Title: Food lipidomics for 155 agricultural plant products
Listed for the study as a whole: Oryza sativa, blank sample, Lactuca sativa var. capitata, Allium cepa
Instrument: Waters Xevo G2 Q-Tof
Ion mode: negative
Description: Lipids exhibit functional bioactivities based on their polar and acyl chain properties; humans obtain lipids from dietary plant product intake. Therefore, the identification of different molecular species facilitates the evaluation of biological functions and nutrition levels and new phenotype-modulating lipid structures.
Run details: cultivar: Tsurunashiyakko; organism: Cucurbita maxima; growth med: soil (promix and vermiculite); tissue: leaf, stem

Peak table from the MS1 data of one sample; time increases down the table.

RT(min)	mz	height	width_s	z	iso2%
5.38	672.466	2.6e2	5	-	-
5.38	898.656	1.9e2	8	-	-
5.39	693.453	5.7e2	2	-	-
5.39	695.473	3.6e2	6	-	-
5.39	912.702	3.4e2	2	-	-
5.39	913.669	4.2e2	4	-	-
5.39	690.589	3.1e2	5	-	-
5.40	195.812	5.5e2	4	-	-
5.40	721.620	5.1e2	4	-	-
5.40	854.591	4.9e2	9	-	-
5.40	985.643	3.8e2	2	1	-
5.40	764.612	3.8e2	2	-	-
5.40	1004.530	3.1e2	4	1	-
5.40	910.695	5.7e2	4	-	-
5.40	734.563	5.4e2	6	-	-
5.40	670.455	5.1e2	5	-	-
5.42	976.733	3.0e2	5	-	-
5.42	769.424	2.7e2	4	-	-
5.42	485.283	2.3e2	12	-	-
5.43	914.679	4.2e2	4	-	-
5.43	493.463	3.5e2	5	-	-
5.43	751.619	3.3e2	4	-	-
5.43	487.472	3.0e2	4	-	-
5.43	767.617	2.9e2	4	-	-
5.43	486.476	2.8e2	7	-	-
5.43	695.458	2.8e2	3	-	-
5.43	320.711	2.5e2	4	-	-
5.43	969.546	2.2e2	4	-	-
5.43	1002.751	1.9e2	3	-	-
5.44	854.571	5.1e2	2	-	-
5.44	908.687	4.5e2	2	-	-
5.44	912.660	4.4e2	3	-	-
5.44	730.612	4.0e2	5	-	-
5.44	985.658	3.4e2	2	-	-
5.44	951.505	3.2e2	4	-	-
5.44	939.657	2.8e2	5	-	-
5.45	666.600	6.6e2	4	-	-
5.45	857.614	3.9e2	4	-	-
5.45	137.012	3.8e2	3	-	-
5.45	978.537	2.6e2	3	-	-
5.46	996.582	7.1e2	8	-	-
5.46	1050.738	5.9e2	3	-	-
5.46	803.595	5.3e2	2	-	-
5.46	826.589	3.7e2	4	-	-
5.46	409.404	7.5e2	5	-	-
5.46	882.644	6.7e2	6	-	-
5.46	953.527	4.1e2	3	-	-
5.46	843.592	2.8e2	5	-	-
5.46	873.602	2.4e2	4	-	-
5.46	946.510	3.6e2	3	-	-
5.46	801.606	3.5e2	2	-	-
5.46	624.492	3.5e2	2	-	-
5.47	766.623	7.9e2	7	-	-
5.47	1002.705	6.9e2	4	-	-
5.47	622.471	6.7e2	1	-	-
5.47	692.446	2.0e2	4	-	-
5.47	719.459	6.0e2	3	-	-
5.47	842.579	3.3e2	3	-	-
5.47	410.411	2.8e2	3	-	-
5.47	1124.675	2.1e2	4	-	-
5.49	867.635	6.4e2	2	-	-
5.49	1061.690	6.2e2	5	1	56
5.49	100.934	6.0e2	5	-	-
5.49	857.693	5.0e2	5	1	-
5.49	144.884	3.5e2	6	-	-
5.49	895.665	3.3e2	7	-	-
5.50	896.570	3.2e2	7	-	-
5.50	1016.675	3.2e2	3	-	-
5.50	896.635	3.0e2	5	-	-
5.50	921.656	2.5e2	4	-	-
5.50	1006.541	7.2e2	5	-	-
5.50	992.553	5.6e2	8	-	-
5.50	1031.550	3.0e2	4	-	-
5.50	489.433	2.8e2	8	-	-
5.50	557.460	2.6e2	6	-	-
5.52	1083.403	4.0e2	6	-	-
5.52	1015.576	3.8e2	6	-	-
5.52	967.543	3.3e2	6	-	-
5.52	320.719	2.7e2	5	-	-
5.52	1036.553	1.9e2	6	-	-
5.53	219.845	5.7e2	6	-	-
5.53	1004.551	5.5e2	9	-	-
5.53	1021.578	3.5e2	7	-	-
5.53	182.840	3.3e2	4	-	-
5.53	1081.417	3.2e2	6	-	-
5.53	1010.560	2.8e2	7	-	-
5.53	1014.556	2.6e2	6	-	-
5.53	1071.400	2.5e2	7	-	-
5.53	1049.519	2.5e2	6	-	-
5.53	1069.379	2.3e2	6	-	-
5.55	1007.546	6.8e2	6	-	-
5.55	999.559	5.2e2	5	1	-
5.55	993.541	2.7e2	6	-	-
5.55	1081.389	2.0e2	6	-	-
5.56	987.576	5.7e2	7	-	-
5.56	930.499	4.8e2	8	1	-
5.56	1022.522	2.5e2	8	-	-
5.56	984.548	2.4e2	5	-	-
5.56	937.820	2.1e2	6	-	-
5.58	691.423	4.8e2	13	-	-
5.58	670.454	4.6e2	11	-	-
5.58	673.480	3.1e2	6	-	-
5.59	532.442	7.3e2	5	-	-
5.59	697.472	3.6e2	6	-	-
5.59	1006.701	1.9e2	2	-	-
5.60	691.435	7.8e2	11	-	-
5.60	721.472	6.2e2	5	-	-
5.60	199.806	4.6e2	11	-	-
5.60	856.644	4.1e2	6	-	-
5.60	221.843	2.8e2	8	-	-
5.61	870.616	5.7e2	8	-	-
5.61	714.623	3.0e2	9	-	-
5.61	697.489	2.9e2	10	-	-
5.61	571.502	2.7e2	7	-	-
5.62	624.488	7.0e2	6	-	-
5.62	898.646	5.6e2	6	-	-
5.62	924.652	3.0e2	7	-	-
5.64	158.978	5.2e2	14	-	-
5.64	895.684	3.1e2	4	-	-
5.66	768.633	7.5e2	7	-	-
5.66	795.611	5.6e2	9	-	-
5.66	713.612	5.0e2	8	-	-
5.66	843.619	3.5e2	11	-	-
5.66	855.607	3.2e2	9	-	-
5.66	885.685	3.0e2	8	-	-
5.66	124.053	2.9e2	11	-	-
5.70	770.634	5.5e2	5	-	-
5.72	860.465	3.5e2	6	-	-
5.72	809.606	3.1e2	7	-	-
5.73	981.712	5.8e2	5	-	-
5.73	976.723	4.7e2	8	-	-
5.74	872.709	4.7e2	6	-	-
5.74	158.973	4.0e2	9	-	-
5.74	955.732	3.0e2	4	-	-
5.76	1030.693	6.2e2	5	1	-
5.76	923.593	5.5e2	6	-	-
5.76	919.714	4.6e2	4	-	-
5.76	573.494	4.2e2	4	-	-
5.77	693.458	3.3e2	4	-	-
5.77	970.659	3.1e2	5	-	-
5.77	951.538	2.6e2	4	-	-
5.78	531.458	2.9e2	5	-	-
5.79	874.638	3.3e2	13	-	-
5.79	322.716	2.3e2	6	-	-
5.80	765.617	2.0e2	3	-	-
5.81	892.615	6.6e2	4	-	-
5.81	1070.711	3.5e2	3	-	-
5.82	670.454	6.7e2	14	-	-
5.82	873.612	3.9e2	4	-	-
5.82	187.940	2.5e2	3	-	-
5.83	871.629	7.7e2	3	-	-
5.83	695.469	4.3e2	6	-	-
5.83	136.048	2.3e2	3	-	-
5.83	985.727	2.6e2	9	-	-
5.83	940.714	2.5e2	4	-	-
5.84	682.640	7.0e2	5	-	-
5.84	860.661	5.1e2	1	-	-
5.84	545.460	4.2e2	2	-	-
5.84	849.622	3.8e2	1	-	-
5.84	716.608	3.1e2	2	-	-
5.84	953.532	2.5e2	2	-	-
5.84	134.041	2.5e2	1	-	-
5.84	699.634	6.8e2	3	-	-
5.84	842.611	3.7e2	2	-	-
5.84	840.567	5.6e2	3	-	-
5.84	688.608	4.8e2	4	-	-
5.84	1070.724	4.7e2	1	-	-
5.84	721.621	4.4e2	1	-	-
5.84	137.008	2.5e2	3	-	-
5.84	886.646	2.5e2	7	-	-
5.85	766.650	4.0e2	1	-	-
5.85	952.713	3.6e2	2	-	-
5.85	692.442	3.0e2	7	-	-
5.85	1096.743	2.3e2	4	-	-
5.85	746.647	5.9e2	3	-	-
5.85	715.622	5.4e2	3	-	-
5.85	898.653	5.0e2	2	-	-
5.85	801.623	4.3e2	6	-	-
5.85	721.610	4.0e2	3	-	-
5.85	683.640	3.3e2	5	-	-
5.85	672.471	3.2e2	3	-	-
5.85	940.554	2.9e2	3	-	-
5.86	848.626	5.5e2	2	-	-
5.86	673.484	4.4e2	2	-	-
5.86	697.483	4.2e2	3	-	-
5.86	322.717	4.1e2	3	-	-
5.86	689.616	3.4e2	2	-	-
5.86	320.719	3.3e2	11	-	-
5.86	199.805	2.9e2	11	-	-
5.86	812.620	6.9e2	2	1	-
5.86	892.690	6.3e2	5	1	-
5.86	1014.695	3.3e2	2	-	-
5.87	720.616	7.3e2	4	-	-
5.87	950.649	5.9e2	7	-	-
5.87	968.696	2.9e2	2	-	-
5.87	142.883	2.7e2	3	-	-
5.87	688.596	5.1e2	3	-	-
5.87	691.442	7.4e2	10	-	-
5.87	1030.740	4.5e2	2	-	-
5.89	952.672	5.7e2	4	-	-
5.89	871.632	3.2e2	4	-	-
5.89	822.516	2.5e2	2	-	-
5.89	1012.682	2.0e2	3	-	-
5.90	915.690	5.3e2	5	-	-
5.90	939.532	4.5e2	3	-	-
5.90	754.640	3.4e2	3	-	-
5.90	697.474	2.8e2	4	-	-
5.90	966.693	2.4e2	3	-	-
5.91	750.640	7.9e2	4	-	-
5.91	174.957	2.2e2	6	-	-
5.92	195.813	7.6e2	12	-	-
5.92	854.606	4.9e2	4	-	-
5.92	792.597	4.7e2	5	-	-
5.92	734.658	4.4e2	4	-	-
5.92	692.436	3.2e2	6	-	-
5.92	1366.237	2.2e2	2	-	-
5.92	766.644	2.0e2	4	-	-
5.93	782.643	2.8e2	5	-	-
5.94	158.979	4.5e2	5	-	-
5.94	671.462	4.3e2	5	-	-
5.94	1126.714	3.3e2	5	-	-
5.94	800.545	3.1e2	4	-	-
5.96	901.655	4.3e2	3	-	-
5.97	823.637	7.3e2	4	-	-
5.97	937.540	6.8e2	4	-	-
5.97	1116.749	2.0e2	5	-	-
5.98	937.631	2.8e2	2	-	-
5.98	182.838	2.1e2	10	-	-
5.98	897.650	6.5e2	8	-	-
5.98	956.711	6.3e2	4	-	-
5.98	873.662	5.4e2	5	-	-
5.98	894.634	4.4e2	3	-	-
5.98	1151.730	3.5e2	2	-	-
5.98	876.651	2.2e2	4	-	-
5.99	912.678	4.4e2	6	-	-
5.99	1090.733	3.7e2	5	-	-
5.99	137.008	2.8e2	4	-	-
6.00	927.568	2.7e2	6	-	-
6.01	845.668	7.0e2	3	-	-
6.01	515.505	6.2e2	3	-	-
6.01	106.041	5.3e2	3	-	-
6.01	846.656	3.7e2	4	-	-
6.01	895.652	2.6e2	4	-	-
6.01	847.638	6.3e2	5	-	-
6.01	842.593	2.7e2	7	-	-
6.01	1053.765	2.6e2	2	-	-
6.01	1054.787	2.6e2	3	1	-
6.01	123.056	2.3e2	3	-	-
6.02	875.652	4.3e2	4	-	-
6.02	925.609	3.8e2	6	-	-
6.02	219.843	3.8e2	6	-	-
6.02	970.515	2.2e2	6	-	-
6.02	517.473	2.0e2	3	-	-
6.03	848.631	8.0e2	4	-	-
6.03	585.488	7.0e2	4	-	-
6.03	437.437	6.3e2	5	-	-
6.03	695.474	5.1e2	16	-	-
6.04	671.472	5.8e2	13	-	-
6.04	495.487	2.4e2	4	-	-
6.05	322.717	3.0e2	6	-	-
6.06	509.499	7.1e2	4	-	-
6.06	937.554	6.7e2	12	-	-
6.06	829.642	6.2e2	6	-	-
6.06	882.744	1.9e2	5	-	-
6.06	927.530	1.9e2	4	-	-
6.08	694.448	2.6e2	4	-	-
6.08	900.716	2.4e2	3	-	-
6.08	150.069	2.0e2	3	-	-
6.09	882.638	4.6e2	5	-	-
6.09	1081.778	2.6e2	2	-	-
6.09	148.048	2.5e2	5	-	-
6.10	704.626	7.3e2	5	1	-
6.10	691.438	4.4e2	5	-	-
6.10	1053.786	3.9e2	6	-	-
6.10	221.846	2.9e2	3	-	-
6.11	666.645	6.2e2	6	-	-
6.11	652.526	2.0e2	2	-	-
6.12	871.673	7.2e2	7	-	-
6.12	1441.912	5.4e2	5	1	-
6.12	884.672	3.1e2	6	-	-
6.14	1440.937	5.5e2	6	-	-
6.14	670.457	4.8e2	5	-	-
6.14	134.036	3.6e2	4	-	-
6.14	742.650	2.8e2	6	-	-
6.16	742.671	5.0e2	5	-	-
6.16	1102.733	3.6e2	6	-	-
6.16	692.444	3.2e2	11	-	-
6.16	514.510	3.0e2	5	-	-
6.16	591.535	2.4e2	5	-	-
6.17	793.692	4.6e2	3	-	-
6.17	1031.785	2.9e2	7	-	-
6.17	877.675	2.8e2	7	-	-
6.17	773.661	2.5e2	3	-	-
6.18	876.660	5.5e2	6	-	-
6.18	693.458	4.8e2	5	-	-
6.18	716.630	3.9e2	2	1	-
6.19	180.843	7.5e2	6	-	-
6.19	807.623	6.4e2	4	-	-
6.19	158.980	3.2e2	4	-	-
6.20	588.513	6.8e2	2	-	-
6.20	1030.763	6.6e2	3	-	-
6.20	795.611	5.5e2	3	-	-
6.20	912.701	5.3e2	7	-	-
6.20	825.638	3.2e2	5	-	-
6.20	882.624	3.1e2	4	-	-
6.20	766.631	3.0e2	3	-	-
6.21	840.586	2.7e2	7	-	-
6.21	939.544	2.6e2	3	-	-
6.21	1562.310	2.2e2	3	-	-
6.22	1029.778	7.2e2	7	1	-
6.22	912.646	4.6e2	3	-	-
6.22	796.634	3.8e2	3	-	-
6.23	911.691	8.0e2	6	-	-
6.23	915.652	2.9e2	3	-	-
6.23	921.657	2.9e2	4	-	-
6.23	940.553	2.6e2	11	-	-
6.24	197.812	4.8e2	6	-	-
6.24	142.885	3.4e2	4	-	-
6.24	901.663	3.2e2	6	-	-
6.24	894.650	1.9e2	3	-	-
6.25	748.611	4.6e2	3	-	-
6.25	485.284	2.5e2	4	-	-
6.25	1091.742	2.2e2	4	-	-
6.25	951.626	5.3e2	4	-	-
6.25	959.745	5.2e2	5	-	-
6.25	903.675	4.7e2	4	-	-
6.25	692.436	4.4e2	2	-	-
6.25	910.611	2.8e2	2	-	-
6.26	691.435	5.5e2	6	-	-
6.26	535.501	3.8e2	4	-	-
6.26	826.651	2.9e2	4	-	-
6.26	972.595	2.1e2	3	-	-
6.27	199.804	4.0e2	5	-	-
6.27	699.500	3.0e2	5	-	-
6.27	937.632	3.0e2	3	-	-
6.28	841.666	7.7e2	5	-	-
6.28	671.466	6.8e2	5	-	-
6.28	939.534	2.2e2	2	-	-
6.29	841.650	7.2e2	5	-	-
6.29	694.462	5.4e2	4	-	-
6.29	1047.738	5.1e2	3	1	-
6.29	180.840	7.2e2	5	-	-
6.29	219.844	3.0e2	4	-	-
6.30	937.547	6.5e2	2	-	-
6.30	691.450	5.1e2	2	-	-
6.30	950.627	4.8e2	2	-	-
6.30	138.021	2.8e2	4	-	-
6.30	195.812	6.6e2	10	-	-
6.30	692.453	4.1e2	4	-	-
6.30	829.675	3.5e2	3	-	-
6.30	827.647	2.1e2	3	-	-
6.31	197.808	7.9e2	4	-	-
6.31	693.457	7.8e2	4	-	-
6.31	1442.910	6.5e2	3	-	-
6.31	1055.779	2.3e2	4	-	-
6.32	158.974	4.9e2	6	-	-
6.32	914.690	3.8e2	2	-	-
6.32	1074.751	2.7e2	5	-	-
6.32	535.509	5.6e2	2	-	-
6.32	898.652	4.8e2	2	-	-
6.32	926.622	2.7e2	2	-	-
6.32	226.898	2.1e2	2	-	-
6.32	882.635	2.6e2	2	-	-
6.32	1003.745	2.1e2	2	-	-
6.32	1060.768	1.9e2	2	-	-
6.33	1439.910	7.0e2	2	-	-
6.33	871.549	2.5e2	2	-	-
6.33	320.718	4.2e2	3	-	-
6.33	841.587	3.2e2	2	-	-
6.34	748.630	4.1e2	2	-	-
6.34	591.498	2.0e2	2	-	-
6.34	710.682	3.5e2	2	-	-
6.34	1056.794	3.1e2	3	-	-
6.34	757.672	3.0e2	2	-	-
6.34	953.568	2.9e2	3	-	-
6.35	691.436	7.2e2	4	-	-
6.35	1539.870	5.1e2	1	-	-
6.35	747.646	3.8e2	2	-	-
6.35	718.642	2.0e2	3	-	-
6.35	322.713	3.4e2	2	-	-
6.35	743.650	2.0e2	3	-	-
6.35	726.669	7.5e2	3	-	-
6.36	727.674	6.6e2	3	-	-
6.36	870.613	6.4e2	2	-	-
6.36	525.522	6.0e2	2	-	-
6.36	830.668	2.7e2	3	-	-
6.36	694.643	2.5e2	2	-	-
6.36	748.650	3.8e2	4	-	-
6.36	160.843	3.0e2	3	-	-
6.37	148.053	2.7e2	1	-	-
6.37	938.538	5.8e2	3	-	-
6.37	774.678	3.7e2	1	-	-
6.37	106.041	3.5e2	2	-	-
6.38	694.652	4.4e2	1	-	-
6.38	1440.893	6.6e2	2	-	-
6.38	767.423	3.2e2	3	-	-
6.38	726.658	4.8e2	4	-	-
6.38	1558.069	2.5e2	3	1	-
6.39	1083.775	6.2e2	4	1	-
6.39	1444.942	3.6e2	4	-	-
